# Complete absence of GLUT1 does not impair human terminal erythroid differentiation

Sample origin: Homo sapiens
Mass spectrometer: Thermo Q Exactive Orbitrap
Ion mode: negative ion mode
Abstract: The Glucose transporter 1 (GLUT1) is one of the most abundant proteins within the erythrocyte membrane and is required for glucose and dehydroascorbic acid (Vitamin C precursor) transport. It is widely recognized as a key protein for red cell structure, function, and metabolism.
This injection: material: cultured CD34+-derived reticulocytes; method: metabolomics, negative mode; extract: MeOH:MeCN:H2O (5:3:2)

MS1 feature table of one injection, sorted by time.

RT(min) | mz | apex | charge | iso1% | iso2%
1.82 | 195.9049 | 9.2e3 | - | - | -
1.82 | 487.1477 | 8.9e3 | - | - | -
1.82 | 346.0495 | 8.8e3 | - | - | -
1.82 | 98.0232 | 8.6e3 | - | - | -
1.82 | 141.0907 | 8.4e3 | - | - | -
1.82 | 122.0233 | 7.7e3 | - | - | -
1.82 | 117.0178 | 7.3e3 | - | - | -
1.82 | 279.0480 | 6.6e3 | - | - | -
1.82 | 232.9241 | 6.5e3 | - | - | -
1.82 | 639.1278 | 6.2e3 | - | - | -
1.82 | 100.0024 | 6.0e3 | - | - | -
1.82 | 153.0909 | 6.0e3 | - | - | -
1.82 | 118.9680 | 5.6e3 | - | - | -
1.82 | 596.1213 | 5.5e3 | - | - | -
1.82 | 88.0388 | 5.3e3 | - | - | -
1.82 | 116.0339 | 5.0e3 | - | - | -
1.82 | 233.1543 | 4.9e3 | - | - | -
1.82 | 154.9950 | 4.8e3 | - | - | -
1.82 | 72.0075 | 4.5e3 | - | - | -
1.82 | 138.9091 | 4.4e3 | - | - | -
1.82 | 222.8713 | 4.4e3 | - | - | -
1.82 | 130.9562 | 4.4e3 | - | - | -
1.82 | 387.2207 | 4.4e3 | - | - | -
1.82 | 140.9847 | 4.3e3 | - | - | -
1.82 | 101.9793 | 4.3e3 | - | - | -
1.82 | 132.9220 | 4.2e3 | - | - | -
1.82 | 581.1400 | 4.0e3 | - | - | -
1.82 | 181.0708 | 3.8e3 | - | - | -
1.82 | 200.8890 | 3.7e3 | - | - | -
1.82 | 96.9205 | 3.6e3 | - | - | -
1.82 | 597.0988 | 3.3e3 | - | - | -
1.82 | 169.0648 | 3.2e3 | - | - | -
1.82 | 445.0844 | 3.1e3 | - | - | -
1.82 | 667.1409 | 3.1e3 | - | - | -
1.82 | 123.0073 | 3.1e3 | - | - | -
1.82 | 129.9744 | 3.4e4 | - | - | -
1.82 | 412.9663 | 3.3e4 | - | - | -
1.82 | 276.0537 | 1.7e4 | - | - | -
1.82 | 227.2010 | 1.6e4 | - | - | -
1.82 | 253.0928 | 1.6e4 | - | - | -
1.82 | 185.0598 | 1.4e4 | - | - | -
1.82 | 128.0339 | 1.1e4 | - | - | -
1.82 | 137.0230 | 1.1e4 | - | - | -
1.82 | 118.9292 | 9.4e3 | - | - | -
1.82 | 373.2413 | 7.4e3 | - | - | -
1.82 | 256.8461 | 7.0e3 | - | - | -
1.82 | 394.2360 | 6.7e3 | - | - | -
1.82 | 143.9901 | 6.1e3 | - | - | -
1.82 | 134.9565 | 5.5e3 | - | - | -
1.82 | 163.0389 | 5.5e3 | - | - | -
1.82 | 176.8831 | 5.3e3 | - | - | -
1.82 | 142.0496 | 5.2e3 | - | - | -
1.82 | 264.9344 | 4.9e3 | - | - | -
1.82 | 125.0594 | 4.9e3 | - | - | -
1.82 | 213.1853 | 4.5e3 | - | - | -
1.82 | 385.2048 | 4.2e3 | - | - | -
1.82 | 192.9104 | 3.7e3 | - | - | -
1.82 | 169.0108 | 3.4e3 | - | - | -
1.82 | 74.0231 | 3.2e3 | - | - | -
1.83 | 301.0054 | 1.9e4 | - | - | -
1.83 | 287.0442 | 1.8e4 | - | - | -
1.83 | 184.9149 | 1.6e4 | - | - | -
1.83 | 262.9758 | 9.3e3 | - | - | -
1.83 | 150.0079 | 9.2e3 | - | - | -
1.83 | 171.0263 | 7.3e3 | - | - | -
1.83 | 347.0461 | 6.4e3 | - | - | -
1.83 | 279.0125 | 6.2e3 | - | - | -
1.83 | 187.0091 | 6.0e3 | - | - | -
1.83 | 521.0823 | 5.7e3 | - | - | -
1.83 | 227.0036 | 4.9e3 | - | - | -
1.83 | 134.0233 | 4.6e3 | - | - | -
1.83 | 130.0859 | 4.5e3 | - | - | -
1.84 | 225.0614 | 3.6e4 | - | - | -
1.84 | 213.0549 | 1.2e4 | - | - | -
1.84 | 212.0450 | 1.1e4 | - | - | -
1.84 | 325.1656 | 1.0e4 | - | - | -
1.84 | 213.0425 | 8.6e3 | - | - | -
1.84 | 729.1777 | 6.0e3 | - | - | -
1.84 | 151.0051 | 5.8e3 | - | - | -
1.84 | 369.2100 | 3.5e3 | - | - | -
1.84 | 640.1283 | 3.0e3 | - | - | -
1.85 | 299.0262 | 4.3e4 | - | - | -
1.85 | 310.1636 | 3.8e4 | - | - | -
1.85 | 676.3057 | 9.3e3 | - | - | -
1.85 | 300.0254 | 7.9e3 | - | - | -
1.85 | 301.0231 | 6.4e3 | - | - | -
1.86 | 608.3181 | 5.1e4 | 1 | 36 | -
1.86 | 554.3459 | 4.3e4 | 1 | 34 | -
1.86 | 225.0070 | 3.7e4 | - | - | -
1.86 | 315.1812 | 2.3e4 | - | - | -
1.86 | 329.2332 | 2.1e4 | - | - | -
1.86 | 182.9876 | 1.9e4 | - | - | -
1.86 | 243.0353 | 1.8e4 | - | - | -
1.86 | 624.2916 | 1.5e4 | - | - | -
1.86 | 622.3337 | 1.2e4 | - | - | -
1.86 | 297.1703 | 6.3e3 | - | - | -
1.86 | 295.1373 | 5.0e3 | - | - | -
1.86 | 345.0496 | 5.8e4 | - | - | -
1.86 | 530.3015 | 5.5e4 | 1 | 30 | 32
1.86 | 557.3201 | 3.5e4 | 1 | 27 | -
